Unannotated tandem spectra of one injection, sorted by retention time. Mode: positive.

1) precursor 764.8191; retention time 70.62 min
378.4152 = 51
623.7079 = 214
689.8783 = 78
711.8336 = 129
729.8972 = 399
746.8837 = 1000
747.9119 = 986

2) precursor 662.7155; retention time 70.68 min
284.3181 = 330
326.3641 = 44
340.3726 = 1000
341.1639 = 45
644.8315 = 172
645.8078 = 223

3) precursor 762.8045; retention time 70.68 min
184.0726 = 1000
185.0762 = 111
186.0771 = 44

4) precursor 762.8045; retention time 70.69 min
184.0193 = 816
185.0102 = 96
378.3132 = 83
438.4875 = 75
577.5726 = 298
649.9034 = 96
688.8489 = 81
702.8508 = 120
716.9624 = 66
726.8531 = 73
727.9484 = 495
730.9039 = 83
743.9954 = 141
744.9156 = 1000
745.8885 = 743

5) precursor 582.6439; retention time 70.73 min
563.9086 = 1000
564.8802 = 47

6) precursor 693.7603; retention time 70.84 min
675.0172 = 66
675.9771 = 267
676.8380 = 1000

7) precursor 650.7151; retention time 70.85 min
295.3256 = 118
300.3371 = 358
323.3447 = 172
328.4040 = 46
354.4079 = 42
604.8011 = 78
632.7244 = 524
633.7841 = 1000

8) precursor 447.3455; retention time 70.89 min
85.0868 = 112
99.1014 = 113
141.0587 = 563
149.0123 = 42
289.0968 = 1000
307.1902 = 268
431.1087 = 94

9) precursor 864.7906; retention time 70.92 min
535.6163 = 60
537.6102 = 49
549.6079 = 629
550.5998 = 69
551.5892 = 78
552.6108 = 77
562.6391 = 104
563.6273 = 338
564.6254 = 718
565.6342 = 1000
566.6396 = 216
567.6401 = 211
575.6003 = 53
576.6549 = 208
577.6301 = 394
578.6296 = 540
579.6355 = 584
589.6316 = 128
590.6204 = 434
591.6255 = 795
592.6564 = 310
593.6511 = 644
604.6724 = 103
605.6705 = 196
607.6710 = 64
619.6545 = 166
847.0125 = 150
847.9038 = 524

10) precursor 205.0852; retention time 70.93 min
109.0713 = 120
121.1545 = 103
137.1255 = 63
145.0336 = 73
147.1405 = 326
149.0636 = 1000
159.0781 = 103
159.8368 = 86
162.1171 = 87
163.1001 = 291
164.0441 = 216
170.0423 = 98
177.1484 = 181
187.1221 = 461
187.8934 = 127

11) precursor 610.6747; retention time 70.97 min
352.7031 = 93
353.7079 = 138
592.0999 = 1000

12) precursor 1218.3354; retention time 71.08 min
608.6681 = 489
609.6717 = 1000
610.6752 = 506

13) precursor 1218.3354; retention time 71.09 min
608.8899 = 513
609.7897 = 1000
610.7020 = 501

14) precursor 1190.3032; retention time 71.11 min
580.6368 = 491
581.6399 = 993
582.6429 = 466
608.6672 = 479
609.6707 = 1000
610.6742 = 530

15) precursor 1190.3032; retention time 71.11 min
580.8053 = 482
581.7660 = 899
582.7574 = 451
608.8352 = 507
609.7903 = 1000
610.7607 = 527

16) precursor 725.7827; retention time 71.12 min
118.1223 = 84
296.3303 = 107
352.3925 = 106
590.6580 = 73
594.6535 = 65
608.6673 = 1000

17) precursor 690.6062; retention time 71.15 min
95.0853 = 553
97.1009 = 778
109.1011 = 819
111.1160 = 662
123.1162 = 1000
136.8266 = 317
149.0155 = 342
150.1095 = 376
151.1493 = 476
184.0730 = 765
185.2302 = 358
191.1810 = 390
268.7853 = 336
284.2921 = 849
312.3255 = 808
352.7719 = 327
378.2596 = 369
443.7381 = 370
461.1001 = 440
507.5681 = 432
605.5173 = 399
612.8228 = 356
672.7077 = 756
673.7227 = 579
690.6152 = 917

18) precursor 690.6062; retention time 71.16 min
284.3526 = 54
369.4333 = 380
370.4051 = 1000
371.3967 = 721
549.7296 = 45
631.1981 = 43
632.6901 = 54
654.9386 = 45
655.8923 = 47
657.8301 = 51
671.8634 = 148
672.9278 = 527
673.7711 = 760

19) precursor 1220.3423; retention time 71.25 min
608.6678 = 159
609.6711 = 694
610.6746 = 1000
611.6779 = 692
612.6814 = 160

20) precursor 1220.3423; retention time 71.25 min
608.9021 = 169
609.8961 = 674
610.8507 = 1000
611.8163 = 652
612.8176 = 170

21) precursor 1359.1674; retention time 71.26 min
610.8247 = 114
706.6479 = 135
708.7334 = 366
709.7336 = 91
720.5972 = 188
724.7526 = 213
732.6526 = 413
734.8239 = 166
736.9156 = 127
748.8727 = 262
749.9363 = 122
750.8081 = 215
751.8300 = 131
752.9312 = 115
753.7015 = 302
754.8076 = 262
756.8068 = 252
764.8960 = 91
767.7400 = 119
769.6853 = 91
770.7301 = 151
782.8868 = 157
1271.2484 = 138
1296.6530 = 108
1299.4519 = 129
1300.6127 = 118
1327.4617 = 103
1341.3524 = 1000

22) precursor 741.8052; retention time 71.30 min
132.1379 = 167
133.1413 = 56
608.6686 = 43
609.6716 = 356
610.6751 = 1000

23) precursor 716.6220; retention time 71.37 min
369.4288 = 480
370.4152 = 1000
371.3899 = 616
575.6874 = 57
697.8337 = 136
698.8441 = 188
699.7214 = 419

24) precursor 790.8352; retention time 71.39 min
123.1164 = 49
184.0725 = 1000
185.0760 = 156
186.0764 = 47

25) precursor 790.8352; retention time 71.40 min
605.6417 = 216
716.8949 = 48
737.8755 = 96
755.8876 = 1000
772.9109 = 162
773.8877 = 337

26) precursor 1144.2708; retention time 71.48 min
530.4581 = 53
568.6612 = 78
608.8149 = 62
609.9407 = 62
640.6361 = 79
641.4419 = 63
657.6013 = 60
745.8584 = 65
783.8193 = 56
795.0984 = 55
810.8575 = 71
891.9980 = 132
892.7311 = 295
893.6637 = 164
956.0123 = 66
957.0170 = 52
1011.4634 = 51
1043.2279 = 51
1057.0292 = 101
1071.2396 = 56
1081.0890 = 103
1084.7385 = 86
1085.4279 = 157
1100.0568 = 67
1113.0518 = 91
1118.2136 = 61
1127.2532 = 1000
1128.2953 = 270

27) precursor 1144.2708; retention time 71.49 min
536.7891 = 104
580.0322 = 48
595.5986 = 46
608.8520 = 138
634.8817 = 49
640.2322 = 90
751.4636 = 49
877.9343 = 52
891.7670 = 320
892.7123 = 378
899.9924 = 56
942.0779 = 78
959.1320 = 60
996.2816 = 52
1012.3104 = 63
1022.0753 = 54
1046.9631 = 103
1056.2012 = 51
1060.3584 = 50
1082.2563 = 80
1084.2706 = 224
1086.3651 = 72
1088.3917 = 82
1108.3235 = 48
1110.1886 = 60
1112.3059 = 50
1126.2836 = 1000
1127.2820 = 293

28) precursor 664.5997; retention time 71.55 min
111.1163 = 46
282.3141 = 41
310.3455 = 49
324.3577 = 48
328.3555 = 206
338.3779 = 150
352.3923 = 397
356.3869 = 915
357.3891 = 48
395.2584 = 41
439.2025 = 64
440.2067 = 102
495.2634 = 434
496.2666 = 1000
551.3254 = 187
552.3295 = 681
590.6243 = 72
608.3922 = 183
646.7223 = 162

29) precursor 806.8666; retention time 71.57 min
184.0887 = 148
437.2514 = 151
438.2240 = 189
511.7241 = 45
640.8196 = 151
665.7072 = 41
727.9420 = 41
731.2716 = 47
732.0630 = 75
734.9659 = 69
746.8436 = 47
747.6876 = 89
748.8167 = 122
750.8857 = 41
753.9656 = 114
770.8872 = 81
771.9888 = 431
774.8535 = 40
776.7356 = 42
788.3640 = 91
788.9824 = 1000
789.8966 = 968

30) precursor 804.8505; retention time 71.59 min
183.9843 = 211
297.3098 = 41
420.4819 = 50
435.2167 = 120
436.2155 = 128
437.2666 = 217
520.6847 = 52
536.7169 = 78
537.6880 = 43
538.7358 = 66
619.6564 = 55
638.8488 = 48
690.8583 = 42
691.8597 = 101
745.0055 = 66
745.8945 = 44
746.8406 = 85
752.0233 = 51
758.8864 = 60
768.8969 = 103
769.9379 = 260
770.9650 = 115
772.9178 = 66
786.9696 = 1000
788.0439 = 400

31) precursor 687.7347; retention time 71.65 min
165.0804 = 60
323.3969 = 66
337.3346 = 62
351.3829 = 73
365.4411 = 56
379.4098 = 69
390.4138 = 102
393.4443 = 96
407.4738 = 73
419.4939 = 60
421.4730 = 75
431.2799 = 67
432.2244 = 77
477.5240 = 113
491.6606 = 57
519.6944 = 79
533.5958 = 83
547.6571 = 74
561.6876 = 117
575.5929 = 87
589.7198 = 100
603.7026 = 113
617.8253 = 100
631.8350 = 103
660.8873 = 210
668.9516 = 50
669.8176 = 1000
670.7490 = 63

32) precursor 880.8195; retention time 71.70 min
551.6601 = 61
552.6194 = 87
553.6166 = 82
577.6487 = 232
578.6935 = 779
579.6683 = 1000
580.6511 = 769
581.6339 = 728
605.6842 = 161
606.6891 = 601
607.6603 = 771
863.1023 = 75
863.9318 = 193

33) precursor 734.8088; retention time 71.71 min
184.0485 = 43
715.9459 = 183
717.0587 = 273
717.8877 = 1000

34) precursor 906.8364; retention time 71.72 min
550.6440 = 68
551.6325 = 58
577.7114 = 169
578.6857 = 327
579.6808 = 317
603.7367 = 123
604.7612 = 431
605.7271 = 720
606.7332 = 970
607.6898 = 1000
631.7218 = 54
632.7438 = 215
633.7289 = 291
634.7175 = 76
635.7321 = 81
660.7582 = 86
661.7518 = 113
889.2286 = 91
889.9965 = 382

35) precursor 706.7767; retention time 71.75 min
184.0350 = 66
328.3882 = 42
385.3905 = 63
671.8068 = 57
687.9442 = 67
688.8986 = 376
689.8523 = 1000

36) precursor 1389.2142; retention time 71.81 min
736.7357 = 179
737.7461 = 133
738.7081 = 239
739.8663 = 213
753.8123 = 162
755.7860 = 213
762.9231 = 577
763.8519 = 386
764.8889 = 413
765.8882 = 361
779.8585 = 455
782.0090 = 439
783.3687 = 163
784.0861 = 252
784.9463 = 130
785.8579 = 156
791.0500 = 155
808.0697 = 171
955.1342 = 125
1178.5391 = 140
1274.4883 = 157
1328.5342 = 187
1330.3741 = 347
1346.4857 = 168
1356.2587 = 125
1358.3842 = 311
1372.5690 = 1000
1373.4545 = 218

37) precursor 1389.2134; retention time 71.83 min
736.6130 = 239
737.7755 = 200
738.7616 = 257
739.8965 = 179
752.8000 = 529
753.9021 = 306
754.8005 = 209
761.8553 = 182
762.8561 = 1000
763.8456 = 384
764.7609 = 966
765.8171 = 694
766.8020 = 464
778.8318 = 413
780.9177 = 244
781.9673 = 318
782.8696 = 232
783.8787 = 242
784.8154 = 682
786.9460 = 170
1001.2697 = 206
1122.5310 = 190
1251.7489 = 207
1327.0884 = 173
1330.6270 = 350
1370.5719 = 649
1371.4452 = 954
1372.4009 = 275

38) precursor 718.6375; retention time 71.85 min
351.3958 = 44
369.4187 = 479
370.4270 = 1000
371.4197 = 592
577.5682 = 147
699.9132 = 77
700.8777 = 148
701.7408 = 344

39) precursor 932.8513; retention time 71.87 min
575.7012 = 53
576.6224 = 127
577.6246 = 125
602.6738 = 52
603.6801 = 414
604.6741 = 571
605.6542 = 638
606.6389 = 68
607.6713 = 69
630.7412 = 104
631.7179 = 317
632.7023 = 795
633.6841 = 1000
634.6773 = 74
635.6842 = 67
658.7419 = 59
659.7148 = 156
660.7380 = 324
661.7209 = 494
897.9825 = 73
915.1375 = 150
915.9817 = 760

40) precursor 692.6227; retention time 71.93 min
356.4168 = 77
369.3211 = 133
370.3676 = 271
371.3732 = 153
674.8348 = 206
675.8085 = 1000

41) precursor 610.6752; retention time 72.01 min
591.9747 = 1000
592.9400 = 48

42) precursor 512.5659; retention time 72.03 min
356.3872 = 203
357.3908 = 906
358.3940 = 1000

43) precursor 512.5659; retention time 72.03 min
357.4433 = 924
358.4160 = 1000

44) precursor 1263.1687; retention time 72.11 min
624.7748 = 102
636.6357 = 166
638.6450 = 659
639.4202 = 58
650.7681 = 96
652.7488 = 1000
653.7463 = 209
654.7645 = 68
658.0272 = 54
658.7251 = 67
660.9150 = 74
680.8187 = 660
682.8484 = 65
867.1929 = 54
903.0120 = 84
977.2159 = 53
1008.7496 = 133
1161.3291 = 60
1191.5291 = 54
1201.4132 = 64
1203.5590 = 181
1205.2693 = 183
1227.3613 = 77
1232.5752 = 95
1233.3361 = 74
1244.5308 = 165
1245.4497 = 952
1246.6235 = 115

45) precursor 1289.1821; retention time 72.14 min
543.1437 = 116
638.6831 = 120
652.6791 = 343
653.6874 = 178
654.6525 = 62
666.7766 = 106
678.6858 = 318
680.7305 = 1000
681.7454 = 339
682.6427 = 194
684.1659 = 101
684.7720 = 116
706.8253 = 129
708.7148 = 64
712.8464 = 116
725.4668 = 260
827.1936 = 68
909.9291 = 71
1021.0439 = 105
1049.0038 = 60
1090.0505 = 120
1095.8789 = 77
1106.0221 = 94
1229.3763 = 145
1257.3817 = 106
1271.1835 = 663
1272.4084 = 238
1273.4147 = 106

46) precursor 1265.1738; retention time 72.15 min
637.6826 = 49
638.6664 = 399
639.7148 = 90
652.7858 = 84
653.7638 = 109
654.7754 = 96
660.7488 = 76
678.6321 = 75
680.6372 = 137
681.7546 = 41
682.6062 = 85
796.9092 = 54
897.4139 = 61
1010.8668 = 47
1147.3827 = 41
1153.3064 = 42
1177.7189 = 86
1191.5103 = 58
1203.5289 = 76
1205.4796 = 134
1219.4808 = 47
1229.5764 = 69
1233.4159 = 68
1235.1287 = 45
1247.4547 = 1000
1248.4640 = 44

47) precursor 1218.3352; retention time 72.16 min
608.6675 = 505
609.6711 = 1000
610.6746 = 498

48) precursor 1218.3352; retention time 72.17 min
608.8472 = 522
609.7759 = 1000
610.7172 = 510

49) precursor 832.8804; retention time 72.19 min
355.0162 = 76
759.0157 = 66
779.9781 = 86
797.0557 = 55
797.9928 = 1000
815.0128 = 329
815.9875 = 272

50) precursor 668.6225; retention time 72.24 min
95.9477 = 574
106.8926 = 914
176.0338 = 747
259.0722 = 747
292.6895 = 683
370.3506 = 1000
390.0750 = 732
392.1768 = 667
397.0686 = 805
413.8480 = 723
429.9531 = 673
584.1693 = 801
621.9935 = 639
650.6290 = 950

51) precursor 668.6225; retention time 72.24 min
311.3670 = 41
369.3774 = 422
370.3764 = 1000
371.3397 = 697
610.3076 = 65
650.6789 = 395
651.7059 = 171

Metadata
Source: Homo sapiens
MS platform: LTQ Orbitrap Velos
Treatment: mock infection (control)
Method: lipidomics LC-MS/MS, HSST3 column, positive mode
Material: primary lung fibroblasts
Time: 0 h
Title: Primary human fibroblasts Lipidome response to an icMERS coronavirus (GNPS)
